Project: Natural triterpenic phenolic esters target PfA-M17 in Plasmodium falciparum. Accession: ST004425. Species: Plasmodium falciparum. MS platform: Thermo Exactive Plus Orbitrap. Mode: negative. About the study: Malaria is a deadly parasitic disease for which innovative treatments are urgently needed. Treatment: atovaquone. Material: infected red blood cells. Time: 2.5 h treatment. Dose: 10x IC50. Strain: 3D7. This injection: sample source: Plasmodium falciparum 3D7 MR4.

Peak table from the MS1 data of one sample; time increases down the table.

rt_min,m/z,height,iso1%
8.28,253.059,4.2e5,9
8.29,92.928,1.5e6,-
8.29,217.082,9.1e5,9
8.31,325.114,7.9e5,15
8.33,114.895,1.3e6,-
8.33,116.893,1.2e6,-
8.33,118.890,4.2e5,-
8.33,223.019,2.1e6,-
8.33,194.094,1.7e6,-
8.33,262.039,4.7e5,8
8.33,260.041,3.9e5,-
8.34,103.040,3.9e6,-
8.35,203.082,3.1e6,11
8.35,211.073,2.3e6,10
8.35,218.139,1.7e6,-
8.35,307.078,1.4e6,-
8.35,196.091,6.3e5,-
8.35,239.058,6.1e5,12
8.37,89.024,2.3e6,-
8.40,364.034,5.1e5,13
8.40,160.061,4.4e5,-
8.41,404.052,7.4e5,13
8.42,328.057,2.6e6,11
8.44,116.972,2.1e6,-
8.48,211.073,2.4e6,-
8.48,218.139,2.4e6,-
8.54,116.972,2.1e6,3
8.55,171.006,4.3e5,-
8.58,116.972,2.0e6,-
8.58,178.972,1.9e6,-
8.58,160.998,1.3e6,-
8.58,171.027,9.2e5,6
8.58,201.025,8.7e5,-
8.58,162.995,4.3e5,-
8.59,217.002,1.9e6,-
8.63,259.021,1.1e6,7
8.64,289.032,5.1e5,-
8.78,185.042,2.8e6,-
8.79,156.990,1.1e6,6
8.79,305.022,4.5e5,13
